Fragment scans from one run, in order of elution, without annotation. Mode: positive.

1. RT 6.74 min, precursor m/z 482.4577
117.092 : 36; 127.147 : 41; 133.087 : 227; 177.111 : 167; 183.212 : 46; 195.121 : 34; 199.125 : 45; 221.139 : 79; 222.146 : 44; 227.237 : 30; 232.125 : 33; 239.149 : 72; 243.156 : 31; 265.164 : 43; 271.265 : 58; 283.176 : 999; 284.178 : 150; 315.286 : 40; 395.227 : 40; 465.379 : 860; 466.380 : 238; 467.385 : 57

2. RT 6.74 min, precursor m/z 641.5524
127.145 : 95; 133.086 : 379; 177.111 : 649; 183.208 : 92; 221.139 : 165; 227.238 : 84; 265.163 : 141; 271.264 : 106; 283.172 : 97; 309.190 : 202; 315.288 : 165; 325.198 : 805; 326.204 : 161; 327.199 : 161; 337.104 : 999; 338.105 : 213; 353.217 : 75; 365.124 : 86; 371.228 : 84; 397.254 : 81; 459.283 : 409; 460.287 : 176

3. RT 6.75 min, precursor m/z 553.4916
127.147 : 68; 133.085 : 965; 134.088 : 94; 177.112 : 623; 178.111 : 65; 183.208 : 165; 195.125 : 72; 221.138 : 272; 227.239 : 126; 228.240 : 60; 265.160 : 163; 271.266 : 194; 272.263 : 66; 283.174 : 197; 309.191 : 99; 315.287 : 175; 316.282 : 60; 327.201 : 134; 337.107 : 97; 353.217 : 88; 371.227 : 999; 372.231 : 225

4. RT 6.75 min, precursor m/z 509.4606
113.133 : 72; 117.092 : 72; 127.149 : 72; 133.086 : 589; 134.092 : 111; 177.112 : 336; 183.211 : 117; 185.224 : 58; 221.140 : 204; 239.147 : 134; 240.148 : 98; 265.164 : 71; 271.267 : 93; 272.269 : 54; 283.178 : 176; 284.173 : 58; 315.291 : 182; 327.200 : 999; 328.205 : 104; 329.204 : 63; 362.227 : 74; 502.773 : 54

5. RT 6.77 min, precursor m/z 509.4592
127.143 : 79; 133.085 : 458; 134.090 : 94; 136.104 : 53; 139.120 : 53; 157.096 : 48; 177.111 : 502; 178.115 : 199; 183.212 : 254; 195.125 : 81; 221.140 : 177; 222.145 : 83; 233.077 : 70; 239.149 : 92; 265.162 : 138; 271.262 : 186; 272.293 : 50; 283.176 : 118; 309.188 : 97; 315.290 : 109; 327.201 : 999; 328.203 : 178

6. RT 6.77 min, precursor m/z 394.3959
124.079 : 33; 133.084 : 153; 134.085 : 24; 151.099 : 67; 177.113 : 57; 195.123 : 999; 196.126 : 123; 271.264 : 22; 296.691 : 21; 333.299 : 27; 377.326 : 598; 378.329 : 169; 379.332 : 37

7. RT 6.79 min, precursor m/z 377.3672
107.067 : 32; 111.112 : 38; 113.131 : 45; 124.082 : 47; 127.147 : 40; 133.086 : 397; 142.166 : 32; 144.939 : 35; 151.094 : 100; 177.110 : 155; 183.209 : 52; 195.122 : 999; 196.126 : 77; 205.159 : 43; 210.120 : 38; 215.177 : 38; 271.258 : 35; 337.117 : 45; 343.197 : 38; 361.300 : 33; 363.314 : 52; 368.715 : 38

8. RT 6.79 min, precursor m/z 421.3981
127.149 : 72; 129.022 : 53; 133.084 : 526; 134.089 : 51; 143.013 : 53; 158.019 : 53; 177.111 : 133; 183.209 : 125; 199.157 : 53; 225.073 : 57; 239.148 : 999; 240.153 : 184; 251.042 : 55; 252.168 : 57; 266.199 : 51; 271.261 : 114; 273.096 : 70; 313.152 : 68; 315.291 : 68; 316.285 : 95; 419.278 : 63; 419.327 : 51

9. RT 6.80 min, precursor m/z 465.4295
111.118 : 67; 117.090 : 62; 122.063 : 65; 127.147 : 88; 133.086 : 594; 151.104 : 65; 177.112 : 418; 184.159 : 70; 184.216 : 88; 195.123 : 175; 221.137 : 201; 222.143 : 65; 239.149 : 106; 240.924 : 67; 271.259 : 129; 283.174 : 999; 284.179 : 126; 297.191 : 75; 315.288 : 95; 377.325 : 124; 399.314 : 98; 463.357 : 83

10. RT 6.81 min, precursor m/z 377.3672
107.073 : 42; 127.141 : 34; 133.084 : 296; 134.088 : 36; 135.113 : 38; 150.970 : 34; 151.099 : 83; 163.103 : 34; 177.112 : 118; 182.198 : 36; 185.016 : 38; 195.122 : 999; 196.124 : 121; 245.149 : 42; 250.108 : 38; 266.173 : 42; 290.284 : 40; 299.130 : 44; 337.112 : 38; 343.237 : 36; 363.310 : 38; 375.191 : 44

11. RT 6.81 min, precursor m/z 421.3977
89.057 : 59; 90.059 : 52; 107.067 : 54; 112.116 : 59; 113.135 : 59; 127.149 : 61; 133.085 : 500; 141.159 : 50; 151.092 : 151; 177.111 : 208; 180.116 : 50; 183.211 : 102; 184.208 : 57; 185.078 : 90; 195.119 : 144; 239.098 : 54; 239.148 : 999; 240.155 : 182; 257.156 : 59; 259.153 : 113; 271.259 : 64; 361.221 : 78

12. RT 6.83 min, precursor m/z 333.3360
105.033 : 429; 105.856 : 76; 122.992 : 65; 133.085 : 113; 141.162 : 57; 149.059 : 999; 150.062 : 197; 151.058 : 65; 151.096 : 389; 154.083 : 57; 159.111 : 59; 181.043 : 59; 183.211 : 97; 215.083 : 59; 229.199 : 67; 230.151 : 67; 246.258 : 62; 261.041 : 57; 268.182 : 59; 279.698 : 57; 296.893 : 57; 327.049 : 65

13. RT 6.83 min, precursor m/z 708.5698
129.070 : 51; 151.109 : 72; 171.116 : 51; 211.107 : 47; 224.152 : 53; 230.193 : 49; 257.143 : 51; 305.196 : 49; 365.138 : 999; 366.142 : 249; 367.143 : 99; 431.898 : 51; 512.930 : 49; 532.333 : 53; 687.517 : 51; 688.606 : 51; 691.896 : 53; 694.922 : 49; 700.363 : 49; 704.530 : 78; 705.547 : 148; 706.557 : 49

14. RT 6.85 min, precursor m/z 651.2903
131.081 : 26; 263.236 : 26; 274.180 : 32; 277.207 : 29; 293.065 : 29; 311.262 : 42; 318.189 : 27; 326.761 : 31; 337.105 : 999; 338.105 : 377; 339.108 : 43; 348.117 : 33; 353.976 : 45; 365.134 : 101; 366.139 : 41; 419.090 : 30; 453.232 : 31; 476.233 : 29; 477.675 : 29; 483.279 : 33; 586.354 : 27; 651.290 : 35

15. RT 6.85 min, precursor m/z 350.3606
107.069 : 58; 107.089 : 58; 133.083 : 112; 151.096 : 999; 152.103 : 58; 183.209 : 109; 190.129 : 73; 190.170 : 58; 199.023 : 79; 212.082 : 61; 271.264 : 85; 308.061 : 79; 309.098 : 58; 315.259 : 58; 332.272 : 58; 333.297 : 419; 333.400 : 64; 334.301 : 137; 347.861 : 67

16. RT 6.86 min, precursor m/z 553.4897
111.114 : 89; 127.150 : 137; 133.085 : 999; 134.089 : 164; 177.113 : 250; 183.209 : 202; 205.139 : 92; 221.138 : 352; 222.140 : 137; 239.147 : 133; 265.163 : 212; 271.262 : 233; 283.174 : 387; 297.921 : 96; 309.194 : 222; 315.292 : 253; 327.195 : 178; 338.118 : 137; 371.227 : 999; 372.230 : 236; 428.294 : 89; 509.403 : 123

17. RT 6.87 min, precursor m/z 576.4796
154.090 : 118; 189.043 : 128; 233.071 : 154; 234.082 : 133; 242.046 : 118; 261.106 : 712; 262.108 : 143; 263.125 : 195; 293.218 : 118; 312.136 : 118; 337.105 : 999; 338.107 : 256; 344.236 : 138; 355.227 : 118; 365.131 : 456; 371.216 : 118; 413.377 : 159; 413.444 : 118; 519.235 : 123; 556.461 : 287; 573.398 : 133; 573.464 : 236

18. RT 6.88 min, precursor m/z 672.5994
105.028 : 92; 115.114 : 104; 149.061 : 115; 157.119 : 92; 163.077 : 372; 173.153 : 999; 174.158 : 188; 175.130 : 223; 189.043 : 96; 231.193 : 196; 232.204 : 92; 233.173 : 142; 289.127 : 92; 289.236 : 184; 291.219 : 96; 343.157 : 119; 344.210 : 92; 451.321 : 92; 466.354 : 92; 637.425 : 92; 655.499 : 388; 656.499 : 177

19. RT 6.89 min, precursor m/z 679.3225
82.020 : 24; 131.970 : 22; 189.111 : 27; 279.156 : 25; 295.182 : 29; 307.154 : 23; 313.124 : 28; 323.067 : 24; 331.208 : 22; 337.105 : 438; 338.110 : 103; 339.120 : 25; 356.307 : 26; 365.136 : 999; 366.138 : 266; 367.142 : 83; 380.160 : 25; 404.234 : 27; 419.404 : 24; 493.813 : 26; 505.317 : 25; 677.481 : 797

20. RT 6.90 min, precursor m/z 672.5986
115.072 : 70; 115.110 : 319; 117.092 : 79; 163.081 : 64; 173.153 : 999; 174.156 : 170; 175.133 : 120; 177.150 : 56; 231.195 : 479; 249.213 : 75; 289.237 : 261; 291.212 : 104; 337.109 : 56; 343.150 : 93; 347.279 : 77; 349.261 : 54; 355.280 : 60; 356.288 : 60; 367.268 : 112; 655.497 : 452; 656.503 : 187; 669.345 : 64

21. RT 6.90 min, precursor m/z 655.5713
115.111 : 437; 116.114 : 178; 117.091 : 392; 131.069 : 186; 133.085 : 214; 173.152 : 999; 174.158 : 230; 175.136 : 113; 231.192 : 461; 232.193 : 154; 233.169 : 239; 265.154 : 129; 291.211 : 142; 309.186 : 150; 337.105 : 461; 338.109 : 490; 347.271 : 158; 365.138 : 178; 367.273 : 154; 459.281 : 332; 641.479 : 708; 642.483 : 178

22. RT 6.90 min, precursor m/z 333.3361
105.032 : 242; 119.079 : 47; 133.084 : 145; 149.059 : 999; 150.064 : 168; 150.157 : 37; 151.066 : 28; 151.096 : 71; 152.108 : 43; 179.175 : 37; 182.131 : 35; 214.137 : 43; 231.135 : 39; 246.951 : 43; 264.105 : 39; 295.220 : 37; 306.214 : 39; 323.703 : 37; 324.165 : 43

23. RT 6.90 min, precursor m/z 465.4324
113.126 : 50; 127.150 : 52; 130.965 : 52; 131.067 : 147; 133.086 : 380; 134.086 : 55; 140.985 : 55; 141.089 : 60; 177.111 : 290; 178.111 : 65; 183.214 : 150; 190.165 : 60; 205.162 : 57; 221.143 : 102; 239.151 : 167; 272.260 : 50; 283.175 : 999; 284.174 : 92; 337.106 : 50; 347.160 : 72; 377.328 : 82; 445.276 : 65

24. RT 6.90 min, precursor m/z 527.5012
88.902 : 47; 113.133 : 47; 133.086 : 496; 134.089 : 86; 177.112 : 53; 216.111 : 57; 221.138 : 69; 241.168 : 49; 243.105 : 82; 271.262 : 88; 275.096 : 51; 283.172 : 57; 312.115 : 49; 327.201 : 219; 328.172 : 49; 328.206 : 98; 509.404 : 999; 510.407 : 194; 511.416 : 61; 521.317 : 49; 525.073 : 61; 525.342 : 102

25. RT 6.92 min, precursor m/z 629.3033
105.064 : 360; 106.039 : 360; 134.087 : 360; 149.104 : 393; 163.075 : 655; 164.080 : 393; 169.120 : 393; 190.099 : 377; 247.067 : 458; 261.104 : 589; 337.104 : 868; 338.107 : 999; 339.263 : 442; 361.924 : 360; 389.030 : 442; 407.334 : 442; 412.652 : 458; 453.338 : 409; 459.215 : 377; 503.308 : 409; 508.200 : 409; 611.447 : 409

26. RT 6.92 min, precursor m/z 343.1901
105.034 : 697; 106.045 : 59; 107.073 : 62; 119.001 : 62; 119.066 : 68; 124.115 : 68; 134.907 : 59; 163.075 : 999; 164.082 : 169; 182.085 : 68; 259.082 : 54; 288.160 : 71; 309.255 : 65; 323.106 : 62; 324.362 : 45; 325.350 : 68; 326.355 : 54; 341.263 : 37

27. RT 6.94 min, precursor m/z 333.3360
95.085 : 35; 105.033 : 338; 106.036 : 31; 107.040 : 33; 127.110 : 38; 127.147 : 33; 133.087 : 80; 149.059 : 999; 150.062 : 84; 151.066 : 66; 151.097 : 291; 152.090 : 33; 163.081 : 42; 164.151 : 33; 175.148 : 33; 197.050 : 35; 201.163 : 33; 261.182 : 37; 274.166 : 38; 295.022 : 44; 296.906 : 40; 331.061 : 52

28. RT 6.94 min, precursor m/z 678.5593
163.072 : 29; 207.097 : 21; 227.174 : 23; 257.156 : 21; 274.219 : 22; 288.143 : 22; 311.259 : 23; 337.103 : 314; 338.110 : 124; 356.277 : 21; 365.135 : 999; 366.139 : 266; 430.379 : 32; 545.352 : 28; 569.701 : 22; 645.442 : 28; 675.502 : 24; 676.449 : 22

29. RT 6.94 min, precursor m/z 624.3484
105.032 : 213; 106.037 : 122; 130.077 : 65; 163.075 : 999; 164.075 : 190; 221.115 : 237; 305.248 : 71; 337.102 : 507; 338.107 : 101; 339.124 : 86; 359.251 : 68; 369.133 : 255; 370.138 : 110; 409.130 : 71; 427.350 : 110; 428.199 : 98; 445.372 : 80; 588.467 : 68; 608.256 : 92; 620.439 : 71; 621.444 : 127; 622.444 : 101

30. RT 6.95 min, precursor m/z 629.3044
105.034 : 256; 119.084 : 307; 135.083 : 320; 163.080 : 999; 165.167 : 269; 197.011 : 256; 207.140 : 359; 222.121 : 295; 256.234 : 282; 326.207 : 269; 337.837 : 282; 338.108 : 564; 365.162 : 269; 371.132 : 269; 385.185 : 269; 422.222 : 282; 427.077 : 295; 428.356 : 295; 461.433 : 307; 497.952 : 295; 569.108 : 307; 600.793 : 282

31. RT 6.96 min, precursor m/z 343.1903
105.033 : 674; 106.035 : 101; 147.975 : 55; 163.076 : 999; 164.078 : 158; 187.150 : 66; 193.157 : 83; 207.131 : 55; 229.169 : 55; 263.243 : 55; 311.294 : 63; 323.044 : 58; 340.095 : 58; 340.715 : 75; 341.398 : 58

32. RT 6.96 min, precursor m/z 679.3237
150.060 : 22; 163.080 : 22; 193.118 : 21; 198.146 : 25; 203.139 : 21; 235.908 : 23; 240.736 : 26; 257.146 : 22; 278.178 : 29; 287.216 : 23; 309.217 : 21; 337.103 : 430; 338.106 : 108; 339.123 : 21; 365.135 : 999; 366.138 : 326; 367.138 : 50; 416.145 : 24; 435.319 : 29; 439.330 : 23; 479.223 : 22; 677.483 : 206

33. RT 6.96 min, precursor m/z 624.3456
105.033 : 519; 106.034 : 127; 150.067 : 77; 163.076 : 999; 164.077 : 351; 164.098 : 68; 171.116 : 74; 197.006 : 65; 199.140 : 68; 221.119 : 265; 229.102 : 71; 246.992 : 62; 255.227 : 97; 311.256 : 144; 337.107 : 141; 369.133 : 168; 435.323 : 77; 445.379 : 68; 525.251 : 62; 607.269 : 62; 614.910 : 82; 622.362 : 65

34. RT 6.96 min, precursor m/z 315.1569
90.926 : 54; 105.035 : 150; 132.112 : 51; 133.095 : 72; 149.059 : 999; 150.065 : 188; 156.007 : 70; 186.064 : 51; 273.181 : 59; 274.134 : 59; 281.213 : 51; 297.258 : 35; 312.358 : 64; 313.259 : 118

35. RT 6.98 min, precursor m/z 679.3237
107.083 : 25; 133.087 : 23; 146.114 : 24; 156.997 : 23; 159.116 : 23; 227.140 : 31; 243.170 : 23; 274.177 : 23; 299.182 : 26; 333.136 : 25; 337.105 : 552; 338.105 : 100; 339.111 : 48; 365.136 : 999; 365.194 : 34; 366.140 : 176; 367.135 : 35; 388.235 : 23; 614.311 : 29; 675.984 : 32; 677.425 : 25; 677.478 : 54

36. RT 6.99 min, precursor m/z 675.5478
101.056 : 21; 124.082 : 46; 133.084 : 31; 148.101 : 20; 163.077 : 26; 246.184 : 20; 283.264 : 20; 285.177 : 22; 315.117 : 22; 337.106 : 537; 338.104 : 79; 343.154 : 21; 361.190 : 23; 365.136 : 999; 366.143 : 128; 366.195 : 22; 374.264 : 21; 413.293 : 21; 429.283 : 22; 452.365 : 20; 453.367 : 22; 651.392 : 22

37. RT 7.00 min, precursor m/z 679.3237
118.094 : 20; 133.090 : 28; 161.068 : 24; 232.140 : 23; 235.179 : 20; 244.129 : 20; 254.136 : 30; 282.134 : 21; 286.217 : 20; 337.105 : 421; 338.107 : 155; 365.136 : 999; 366.139 : 148; 367.139 : 50; 417.115 : 21; 459.352 : 21; 669.435 : 30; 675.995 : 24; 676.479 : 21; 677.460 : 25

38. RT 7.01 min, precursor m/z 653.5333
133.084 : 39; 311.260 : 24; 337.104 : 999; 338.107 : 241; 339.108 : 40; 339.212 : 22; 365.135 : 25; 366.133 : 20; 429.294 : 25; 537.565 : 24; 644.942 : 20; 645.459 : 29

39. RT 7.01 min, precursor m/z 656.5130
102.064 : 110; 133.085 : 115; 177.106 : 210; 265.246 : 115; 337.097 : 158; 338.104 : 206; 339.109 : 196; 355.279 : 139; 365.133 : 134; 397.221 : 129; 405.158 : 124; 492.801 : 119; 546.852 : 134; 616.869 : 115; 623.421 : 115; 645.458 : 206; 653.461 : 999; 653.554 : 139; 653.967 : 875; 654.462 : 535; 654.771 : 139; 654.963 : 201

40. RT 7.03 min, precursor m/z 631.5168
102.066 : 36; 113.065 : 41; 133.085 : 81; 261.018 : 36; 261.110 : 229; 287.091 : 75; 337.105 : 116; 338.109 : 62; 409.126 : 219; 410.132 : 39; 443.358 : 48; 447.308 : 47; 456.391 : 41; 507.197 : 145; 508.200 : 46; 587.293 : 36; 596.347 : 36; 622.942 : 86; 623.448 : 47; 625.910 : 36; 629.235 : 999; 629.406 : 38

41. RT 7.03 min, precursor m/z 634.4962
111.068 : 137; 133.088 : 151; 177.107 : 174; 199.124 : 146; 240.107 : 123; 322.117 : 123; 325.173 : 132; 325.195 : 198; 337.108 : 259; 365.134 : 170; 376.236 : 127; 545.463 : 123; 549.916 : 123; 594.877 : 127; 622.939 : 222; 623.449 : 212; 631.235 : 189; 631.447 : 999; 631.941 : 646; 632.251 : 231; 632.451 : 386; 632.948 : 255

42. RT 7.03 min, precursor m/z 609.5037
124.079 : 208; 133.084 : 999; 163.074 : 464; 164.078 : 232; 195.126 : 224; 247.245 : 208; 267.155 : 384; 279.167 : 208; 295.230 : 256; 337.103 : 296; 365.138 : 336; 369.119 : 272; 377.214 : 256; 393.790 : 232; 395.366 : 991; 396.370 : 408; 415.812 : 224; 415.922 : 240; 565.258 : 224; 600.926 : 408; 601.438 : 232; 603.388 : 208

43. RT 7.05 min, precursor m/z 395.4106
105.069 : 205; 119.089 : 154; 125.132 : 252; 133.085 : 406; 133.102 : 427; 145.101 : 606; 147.116 : 286; 151.150 : 179; 157.100 : 192; 159.117 : 333; 173.133 : 201; 177.111 : 188; 195.123 : 999; 199.148 : 252; 241.187 : 248; 249.271 : 184; 255.215 : 278; 275.272 : 239; 276.277 : 171; 377.324 : 811; 378.016 : 166; 378.322 : 299

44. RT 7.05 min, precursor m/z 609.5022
105.031 : 333; 117.038 : 225; 133.089 : 495; 146.107 : 243; 157.124 : 234; 163.076 : 936; 177.113 : 351; 223.126 : 234; 227.127 : 243; 267.153 : 387; 349.773 : 243; 365.129 : 243; 366.136 : 234; 395.366 : 999; 396.367 : 360; 412.248 : 270; 526.441 : 306; 593.397 : 288; 600.932 : 378; 603.403 : 360; 607.402 : 270; 607.445 : 324

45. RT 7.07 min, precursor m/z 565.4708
102.066 : 331; 125.136 : 193; 133.085 : 441; 177.115 : 241; 221.134 : 262; 251.134 : 193; 298.113 : 179; 325.198 : 220; 326.215 : 165; 338.729 : 165; 366.160 : 193; 458.772 : 269; 519.398 : 165; 538.198 : 172; 543.392 : 172; 556.895 : 999; 557.400 : 868; 557.900 : 352; 558.403 : 262; 559.384 : 303; 563.338 : 186; 563.900 : 172

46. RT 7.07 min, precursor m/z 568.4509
133.084 : 151; 308.228 : 76; 333.182 : 72; 365.135 : 58; 413.282 : 76; 419.217 : 66; 451.295 : 66; 461.263 : 68; 472.293 : 72; 477.753 : 58; 556.901 : 235; 557.397 : 105; 557.899 : 103; 558.408 : 99; 559.376 : 151; 559.869 : 153; 560.379 : 92; 565.410 : 637; 565.913 : 999; 566.416 : 507; 566.494 : 62; 566.916 : 105

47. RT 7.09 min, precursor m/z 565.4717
102.064 : 361; 111.072 : 333; 124.086 : 513; 133.088 : 583; 134.084 : 361; 213.065 : 333; 251.126 : 319; 323.231 : 347; 333.183 : 444; 360.938 : 333; 377.224 : 333; 378.220 : 333; 458.798 : 333; 461.265 : 402; 507.479 : 375; 510.003 : 430; 534.887 : 347; 544.981 : 347; 556.901 : 999; 557.394 : 541; 557.903 : 819; 558.890 : 402

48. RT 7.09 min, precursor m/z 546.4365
117.092 : 90; 133.084 : 199; 177.114 : 131; 221.141 : 103; 233.081 : 74; 285.280 : 70; 337.107 : 239; 338.108 : 76; 377.215 : 151; 425.243 : 70; 436.776 : 147; 481.262 : 72; 534.881 : 221; 535.383 : 229; 535.896 : 217; 536.394 : 84; 537.364 : 267; 537.863 : 90; 543.397 : 999; 543.898 : 730; 544.401 : 465; 544.909 : 84

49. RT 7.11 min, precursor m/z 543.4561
97.108 : 192; 102.063 : 215; 125.091 : 238; 133.086 : 768; 146.097 : 200; 177.107 : 230; 252.074 : 200; 287.147 : 200; 287.179 : 207; 296.013 : 192; 337.107 : 415; 380.257 : 215; 386.216 : 215; 399.273 : 207; 527.382 : 254; 534.887 : 999; 535.384 : 599; 535.903 : 215; 537.354 : 469; 537.863 : 346; 540.456 : 261; 541.429 : 207

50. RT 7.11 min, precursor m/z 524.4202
102.068 : 94; 133.084 : 103; 233.072 : 81; 243.150 : 114; 265.162 : 84; 327.771 : 84; 333.187 : 88; 414.760 : 90; 417.242 : 109; 504.363 : 88; 512.873 : 566; 513.373 : 585; 513.876 : 232; 514.374 : 186; 514.879 : 141; 515.351 : 341; 515.852 : 285; 516.352 : 107; 521.385 : 999; 521.888 : 879; 522.387 : 334; 522.887 : 159

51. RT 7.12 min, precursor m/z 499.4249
102.068 : 40; 117.091 : 50; 133.086 : 103; 177.110 : 48; 210.114 : 50; 221.140 : 72; 243.151 : 63; 285.274 : 43; 305.750 : 44; 329.302 : 51; 333.194 : 96; 377.219 : 55; 392.747 : 52; 482.331 : 75; 490.859 : 999; 491.361 : 464; 491.862 : 217; 492.361 : 84; 493.337 : 500; 493.836 : 175; 494.338 : 70; 496.421 : 42

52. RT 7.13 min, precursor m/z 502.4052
133.084 : 302; 221.137 : 156; 232.131 : 101; 285.279 : 139; 352.249 : 104; 377.209 : 99; 393.252 : 158; 396.216 : 116; 422.230 : 96; 479.227 : 96; 482.848 : 104; 490.858 : 794; 491.362 : 569; 491.859 : 428; 492.355 : 171; 493.337 : 977; 493.838 : 386; 494.339 : 161; 499.374 : 811; 499.872 : 999; 500.371 : 450; 500.877 : 99

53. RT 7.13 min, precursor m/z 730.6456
100.075 : 132; 105.030 : 132; 105.070 : 138; 115.111 : 271; 117.093 : 289; 159.137 : 163; 173.154 : 999; 174.153 : 235; 177.113 : 138; 227.129 : 181; 231.195 : 602; 232.199 : 253; 234.177 : 144; 275.086 : 138; 347.280 : 295; 386.391 : 169; 405.318 : 138; 433.321 : 151; 434.077 : 199; 713.538 : 403; 714.542 : 247; 715.543 : 181

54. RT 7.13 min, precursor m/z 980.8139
95.044 : 785; 107.083 : 856; 169.094 : 999; 223.094 : 928; 256.968 : 821; 275.175 : 856; 307.158 : 785; 313.187 : 963; 337.114 : 928; 348.191 : 749; 357.174 : 785; 397.234 : 714; 464.359 : 714; 551.279 : 714; 579.231 : 714; 702.032 : 821; 779.045 : 714; 800.359 : 785; 802.391 : 714; 859.004 : 892; 913.588 : 714; 964.690 : 963

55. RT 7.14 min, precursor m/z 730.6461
115.111 : 289; 117.091 : 125; 173.154 : 999; 174.156 : 167; 175.132 : 122; 231.194 : 936; 232.195 : 140; 233.174 : 137; 234.171 : 110; 289.233 : 298; 290.241 : 119; 337.110 : 107; 347.275 : 146; 365.291 : 119; 386.395 : 104; 405.317 : 131; 425.305 : 122; 437.348 : 125; 463.359 : 101; 713.538 : 367; 714.547 : 259; 715.548 : 110

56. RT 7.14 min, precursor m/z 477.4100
96.853 : 32; 133.085 : 78; 177.109 : 44; 221.139 : 58; 223.096 : 40; 274.176 : 63; 285.279 : 92; 333.185 : 37; 362.220 : 123; 370.735 : 102; 371.241 : 46; 373.208 : 145; 392.327 : 33; 443.293 : 36; 459.286 : 42; 468.846 : 999; 469.347 : 338; 469.844 : 212; 470.348 : 40; 471.323 : 520; 471.825 : 226; 472.331 : 45

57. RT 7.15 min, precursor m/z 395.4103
105.070 : 588; 107.084 : 328; 117.068 : 396; 119.087 : 234; 123.117 : 245; 128.060 : 213; 129.069 : 219; 130.083 : 245; 131.085 : 385; 133.101 : 526; 143.083 : 265; 145.101 : 999; 147.116 : 567; 148.122 : 208; 159.116 : 458; 160.121 : 411; 171.117 : 343; 187.151 : 463; 200.152 : 219; 203.177 : 276; 233.230 : 250; 275.273 : 411

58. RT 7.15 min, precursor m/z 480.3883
89.061 : 74; 133.086 : 175; 177.114 : 76; 221.134 : 81; 362.219 : 110; 371.241 : 83; 373.210 : 76; 373.716 : 150; 460.831 : 144; 468.846 : 469; 469.346 : 420; 469.846 : 281; 470.344 : 83; 471.322 : 999; 471.823 : 465; 472.324 : 204; 472.824 : 79; 477.301 : 81; 477.357 : 238; 477.863 : 370; 478.361 : 245; 478.856 : 130

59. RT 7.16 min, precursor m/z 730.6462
115.112 : 375; 117.090 : 213; 159.137 : 69; 173.153 : 999; 174.157 : 174; 175.130 : 69; 231.194 : 689; 232.199 : 195; 233.175 : 77; 249.204 : 134; 289.237 : 187; 290.240 : 105; 291.217 : 86; 347.277 : 155; 387.404 : 82; 407.295 : 77; 463.365 : 82; 483.353 : 112; 713.545 : 307; 714.541 : 216; 715.540 : 72; 728.020 : 78

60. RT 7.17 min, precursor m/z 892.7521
133.086 : 395; 177.117 : 123; 178.115 : 139; 221.137 : 144; 225.019 : 123; 275.171 : 128; 286.277 : 187; 329.300 : 246; 345.957 : 128; 353.211 : 171; 392.697 : 144; 397.244 : 256; 423.375 : 128; 496.184 : 134; 503.281 : 182; 523.425 : 134; 675.046 : 134; 711.615 : 134; 875.628 : 999; 876.623 : 299; 887.675 : 134; 889.543 : 240

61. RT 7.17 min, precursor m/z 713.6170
115.111 : 442; 117.090 : 190; 173.154 : 999; 174.156 : 197; 175.134 : 127; 215.124 : 42; 231.196 : 432; 232.194 : 84; 233.173 : 75; 247.192 : 47; 251.186 : 47; 289.238 : 148; 291.216 : 84; 305.119 : 47; 309.224 : 49; 347.278 : 139; 348.276 : 64; 366.238 : 44; 367.264 : 61; 427.324 : 52; 465.335 : 59; 597.455 : 49

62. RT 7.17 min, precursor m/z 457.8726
117.087 : 94; 133.086 : 157; 188.104 : 107; 221.139 : 87; 320.178 : 107; 340.210 : 249; 349.221 : 102; 349.773 : 135; 351.201 : 244; 362.225 : 92; 377.214 : 120; 437.238 : 96; 446.834 : 602; 447.334 : 606; 447.834 : 321; 449.310 : 999; 449.809 : 268; 450.314 : 92; 450.810 : 137; 455.347 : 96; 455.847 : 216; 456.356 : 144

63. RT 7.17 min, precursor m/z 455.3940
102.068 : 83; 133.086 : 97; 141.114 : 81; 177.112 : 97; 197.131 : 68; 199.120 : 178; 210.119 : 68; 274.183 : 70; 277.100 : 92; 286.216 : 121; 326.293 : 86; 340.210 : 154; 348.723 : 81; 351.204 : 108; 438.317 : 182; 446.831 : 999; 447.334 : 373; 447.833 : 213; 448.331 : 92; 449.310 : 667; 449.811 : 443; 450.323 : 101

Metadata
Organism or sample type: Homo sapiens
Mass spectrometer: maXis
This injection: material: skin swab
Study: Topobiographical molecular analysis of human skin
